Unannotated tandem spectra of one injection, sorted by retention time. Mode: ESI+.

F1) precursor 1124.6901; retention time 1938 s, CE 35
strong (>30%): 1066.5850
medium (5-30%): 995.5764 1065.6697 1106.6665
weak (<5%): 1038.5699 1067.6421 1096.5957

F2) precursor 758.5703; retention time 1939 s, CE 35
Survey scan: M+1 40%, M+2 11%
strong (>30%): 478.4370 496.2781 502.3411 573.3719 742.9096
medium (5-30%): 299.0768 575.5768 582.3649 678.7042
weak (<5%): 578.4031 622.0059 740.5555

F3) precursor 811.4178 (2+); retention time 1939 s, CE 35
strong (>30%): 680.2136 736.7627 737.4695
medium (5-30%): 666.1302 680.9838 722.9485 728.0279 788.4991 793.7861 1066.4915 1164.3962 1165.5200 1222.6553
weak (<5%): 666.8481 1065.3748 1166.5957 1221.5544

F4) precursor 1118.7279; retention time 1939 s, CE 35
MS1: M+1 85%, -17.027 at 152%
strong (>30%): 501.3022 633.5623 666.5411 1058.5867
medium (5-30%): 395.4562 604.7074 743.6146 861.2102 1041.3569 1074.1675

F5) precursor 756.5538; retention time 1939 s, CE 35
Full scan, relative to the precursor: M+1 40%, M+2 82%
strong (>30%): 456.2523 468.8165 478.8476 500.2626 519.1450
medium (5-30%): 297.2774 396.4826 431.3366 471.1669 473.3889 480.4608 492.2314 495.9951 502.3810 536.2033 571.7024 573.0858 593.7104 594.4513 609.3989 615.6727 622.1725 642.4838 658.7844 675.3712 681.2759 682.5071 688.6696 691.9388 696.7079 717.2775 719.9785 738.3881 739.4500

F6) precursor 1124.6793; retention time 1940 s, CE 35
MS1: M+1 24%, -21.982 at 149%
strong (>30%): 1065.6108 1066.6130
medium (5-30%): 995.6694 1105.7406 1106.6531
weak (<5%): 994.6584 1038.5381 1096.5732

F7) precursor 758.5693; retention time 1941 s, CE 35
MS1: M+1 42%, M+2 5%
strong (>30%): 478.4028 502.3891 726.0611
medium (5-30%): 280.8745 354.7522 414.2632 431.9761 433.2972 496.2916 520.5042 547.2134 573.4470 575.4167 660.4933 704.9383
weak (<5%): 419.2089 714.4479

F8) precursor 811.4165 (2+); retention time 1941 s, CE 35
strong (>30%): 680.2441 737.0486
medium (5-30%): 666.2687 681.0533 723.0510 728.1563 736.4219 737.8708 788.3781 789.1579 793.6980 1066.4875 1164.5198 1165.5404 1166.5249 1222.5266
weak (<5%): 308.1747 667.1487 794.5815 801.8693 995.4698 1065.4481 1221.6292

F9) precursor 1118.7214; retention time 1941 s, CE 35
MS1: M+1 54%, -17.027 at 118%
strong (>30%): 654.8915 680.3118 794.5681 1100.2136 1100.9329
medium (5-30%): 631.8639 753.6938

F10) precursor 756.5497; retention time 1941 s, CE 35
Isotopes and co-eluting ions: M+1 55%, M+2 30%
strong (>30%): 376.9023 478.2816 487.8373 495.9617 496.6586 500.4716 502.4604 583.3513 594.3111 620.0771 649.2264 688.4643 738.7068
medium (5-30%): 249.1380 337.1702 420.2229 518.2137 540.4398 591.1433 599.0658 658.3001 672.9582 685.2646 706.0126 725.9622

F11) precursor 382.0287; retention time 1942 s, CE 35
strong (>30%): 313.9153

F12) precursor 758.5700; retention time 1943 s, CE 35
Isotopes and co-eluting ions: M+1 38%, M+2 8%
strong (>30%): 224.1354 258.1628 344.3194 496.3636 498.5670 502.7121 520.7244 575.3074 660.5764 671.3395 718.0174
medium (5-30%): 655.0308

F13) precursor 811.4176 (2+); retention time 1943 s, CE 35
strong (>30%): 680.2363 736.8087
medium (5-30%): 666.2242 681.1450 722.8074 737.5234 788.3012 788.9951 793.6146 1066.5027 1164.4971 1165.4690 1166.5326 1222.5646
weak (<5%): 666.8585 723.4218 727.8132 728.5760 802.1550 995.4427 1065.4084 1221.5251

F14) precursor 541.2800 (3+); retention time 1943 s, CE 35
strong (>30%): 736.5484
medium (5-30%): 491.3450 509.7099 525.7830
weak (<5%): 680.1208 737.4046

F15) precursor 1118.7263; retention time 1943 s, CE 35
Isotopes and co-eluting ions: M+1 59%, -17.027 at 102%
strong (>30%): 955.2120 956.4059 1100.5481
medium (5-30%): 357.2417 464.5240 666.6864 681.4129 794.4076 810.4028 822.8737 827.4070 989.5898 1008.7026
weak (<5%): 1058.1726

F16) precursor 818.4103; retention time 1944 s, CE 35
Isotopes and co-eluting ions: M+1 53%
strong (>30%): 679.7412 736.2640 777.8121 786.5362
medium (5-30%): 472.3654 571.2065 665.9216 680.4658 687.5998 722.3708 723.0305 727.7422 736.9487 744.4345 778.4786 801.2445
weak (<5%): 308.2232 455.2360 642.3742 666.6567 730.4872 787.6899 795.5369 800.3802 802.0696 808.4057

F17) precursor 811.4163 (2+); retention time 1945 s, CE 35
strong (>30%): 680.2490 736.9574
medium (5-30%): 666.2214 680.9743 722.7427 728.0174 737.9222 788.3793 793.7169 1066.5139 1165.4967 1222.4874
weak (<5%): 667.0861 723.5646 789.0291 794.5872 1065.3951 1164.5432 1166.5541

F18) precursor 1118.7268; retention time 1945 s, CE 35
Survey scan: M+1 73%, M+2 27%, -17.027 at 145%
strong (>30%): 644.1064 702.3885 739.3062 1028.7091 1064.4009

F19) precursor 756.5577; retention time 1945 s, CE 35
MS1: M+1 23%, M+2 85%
strong (>30%): 469.9003 478.4545 496.1951 500.5837 548.4300 562.3696 563.1392 582.4550 593.3327 595.1425 615.3563 616.0984 617.7640 628.1387 687.1279 712.3177 738.5578 739.7233 747.5121
medium (5-30%): 433.1337 447.4073 471.4072 502.4904 518.3237 540.4349 553.2772 571.5718 573.5031 579.3953 597.1402 609.1377 680.3259 720.4146 723.8962

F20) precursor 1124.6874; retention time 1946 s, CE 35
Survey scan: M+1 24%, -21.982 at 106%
strong (>30%): 1066.6113
medium (5-30%): 995.5984 1065.7429 1105.9961 1106.6178
weak (<5%): 1038.5978 1067.6763 1096.6987

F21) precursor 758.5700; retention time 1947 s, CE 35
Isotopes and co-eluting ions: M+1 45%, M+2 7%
strong (>30%): 281.1163 478.3376 496.3690 502.3720 575.4752 740.5378
medium (5-30%): 341.1294 397.3454 415.3289 476.8852 573.3834 611.7783

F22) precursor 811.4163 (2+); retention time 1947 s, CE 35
strong (>30%): 680.4407 736.9330
medium (5-30%): 666.2346 666.8391 723.0092 728.1606 788.3134 789.0139 793.7056 1066.4089 1164.6475 1165.5188 1222.5881
weak (<5%): 737.9339 802.1558 1065.4365 1166.4785

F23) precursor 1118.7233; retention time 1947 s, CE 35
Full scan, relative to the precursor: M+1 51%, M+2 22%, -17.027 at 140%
strong (>30%): 779.1439 958.9055
medium (5-30%): 376.2822 530.1387 681.4484 938.7509 1058.5457 1072.3677

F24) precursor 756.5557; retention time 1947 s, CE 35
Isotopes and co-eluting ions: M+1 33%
strong (>30%): 478.2493 528.8792 594.1193 681.3701 693.3517 710.2237 734.9470 737.8011 738.4424 739.6176
medium (5-30%): 273.2393 313.2369 329.2006 399.2798 455.8483 461.1914 464.4272 496.3386 500.4570 514.3036 561.9720 584.2559 608.5020 696.1594 714.0066 732.8373
weak (<5%): 502.3793

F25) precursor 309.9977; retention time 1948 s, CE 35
strong (>30%): 246.0463 268.0270 282.0523
medium (5-30%): 176.9867 202.0954 203.9906 208.0662 209.1415 244.1312 247.1226
weak (<5%): 210.1212 245.2414

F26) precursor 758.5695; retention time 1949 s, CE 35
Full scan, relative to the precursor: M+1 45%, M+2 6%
strong (>30%): 478.4104 496.4589 502.2888
medium (5-30%): 266.9547 447.3419 449.0159 501.3825 503.0582 573.5861 575.4207 633.0529 642.4813 686.1782
weak (<5%): 321.8278 673.6389 741.5486

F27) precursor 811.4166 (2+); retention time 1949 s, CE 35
strong (>30%): 680.2325 736.7654 737.4819
medium (5-30%): 666.3809 680.9828 722.7979 728.1725 788.5301 793.7971 1066.4836 1164.5127 1165.4906 1166.4543 1222.6028
weak (<5%): 723.6048 789.4761 802.1275 995.5021 1065.4631 1221.7177

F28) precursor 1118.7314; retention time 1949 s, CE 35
strong (>30%): 541.4662 647.5647 666.1561 707.5223 782.3414 1042.8054 1100.9933
medium (5-30%): 487.5538 681.9626

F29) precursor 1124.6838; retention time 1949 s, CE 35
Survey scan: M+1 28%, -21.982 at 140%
strong (>30%): 1065.7610 1066.6425
medium (5-30%): 995.5608 1105.9236 1106.6912
weak (<5%): 994.5430 1038.5977 1067.6864 1096.6017

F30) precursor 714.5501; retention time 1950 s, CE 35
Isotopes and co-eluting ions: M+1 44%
strong (>30%): 487.3991 555.5903 678.1935 696.1217
medium (5-30%): 205.0124 207.9680 286.0473 287.0760 311.2446 370.2403 374.0490 440.9297 443.2678 482.3200 508.4228 552.2131 567.2062 570.1127 573.5631 580.4428 583.3237 614.4041 642.3345 663.4195 668.2558 671.8284 692.4739 694.5377

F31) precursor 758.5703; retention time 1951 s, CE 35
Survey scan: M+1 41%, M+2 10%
strong (>30%): 460.1319 478.5706 496.3268 502.6062 547.1912 573.2715 734.2088 739.8471
medium (5-30%): 229.0965 281.1355 448.0651 509.9866 712.3176 740.5557

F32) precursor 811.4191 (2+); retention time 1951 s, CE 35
strong (>30%): 680.3510 736.9026
medium (5-30%): 666.2866 667.0640 722.9531 788.5304 793.6555 1165.4971 1222.5735
weak (<5%): 728.5130 737.9186 802.1157 1065.4290 1066.4333 1164.4117 1166.4404

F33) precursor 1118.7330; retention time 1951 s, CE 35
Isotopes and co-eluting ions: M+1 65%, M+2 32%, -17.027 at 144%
strong (>30%): 422.3751 682.4677 776.6626 923.2766 964.1490 986.3469 1030.3140 1073.5114 1100.5411
medium (5-30%): 666.4166 681.8108 794.7088 1020.8889

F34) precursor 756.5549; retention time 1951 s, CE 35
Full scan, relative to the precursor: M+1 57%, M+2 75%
strong (>30%): 496.4923 500.2947 583.4317 594.4634 608.4160 650.2623 709.3527 720.1774 724.4997 738.3606
medium (5-30%): 253.1043 439.1275 452.5076 472.2917 478.4859 498.2923 520.2024 558.4328 579.2458 584.1180 592.4183 593.1198 599.2334 605.1590 606.8738 609.3972 612.0031 620.6426 627.9611 630.3589 655.4224 675.4886 682.6506 706.2473 718.0806
weak (<5%): 518.3812

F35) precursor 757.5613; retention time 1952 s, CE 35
strong (>30%): 497.3761 501.2617 625.9399 670.8920 676.4651 710.9361 714.0137 726.3796 739.1824
medium (5-30%): 346.3378 414.1237 414.9755 442.3248 449.2962 450.2874 496.4005 529.0941 558.8478 585.6822 610.0832 616.3594 627.1191 633.6978 635.1957 659.6224 695.7404 697.6568 704.7801 707.5617 712.8668 742.8596

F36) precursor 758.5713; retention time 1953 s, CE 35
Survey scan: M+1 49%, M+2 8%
strong (>30%): 478.4774 495.9749 496.6005 502.1615 573.6088
medium (5-30%): 258.2291 330.2811 449.2036 520.2867 575.8658
weak (<5%): 699.3145

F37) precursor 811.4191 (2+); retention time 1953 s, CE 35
strong (>30%): 680.2144 736.7169 737.4695
medium (5-30%): 666.1896 666.8824 680.9517 722.8257 788.3596 788.9802 793.9888 1066.4242 1164.4446 1165.4915 1166.4697 1222.5472
weak (<5%): 439.3026 793.3216 802.2047 994.4026 1065.4321 1221.4771

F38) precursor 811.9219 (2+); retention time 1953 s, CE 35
strong (>30%): 680.9827 737.4395
medium (5-30%): 666.0611 666.9805 680.2949 722.7266 723.5340 736.6628 788.9879 794.0693 1067.6311 1164.6160 1165.6451 1166.5608 1223.5198
weak (<5%): 728.6601 802.7126 996.4094 1066.4796 1167.6699

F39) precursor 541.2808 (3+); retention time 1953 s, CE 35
strong (>30%): 736.5022
medium (5-30%): 491.3875 509.6535 525.5995
weak (<5%): 497.8433 582.8755

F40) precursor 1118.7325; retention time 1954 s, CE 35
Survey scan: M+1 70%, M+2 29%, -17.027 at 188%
strong (>30%): 648.1493 776.4354 809.4064 942.3916 1033.4751 1076.5232 1081.3831 1089.0104 1100.5205
medium (5-30%): 1044.5051

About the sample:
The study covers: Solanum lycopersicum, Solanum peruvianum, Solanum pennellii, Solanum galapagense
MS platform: LTQ-FT (Thermo Fisher Scientific)
This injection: organism: Solanum peruvianum; cultivar: LA3858; tissue: fruit
Title: Comparison of fruit metabolites among tomato varieties 2
Accession: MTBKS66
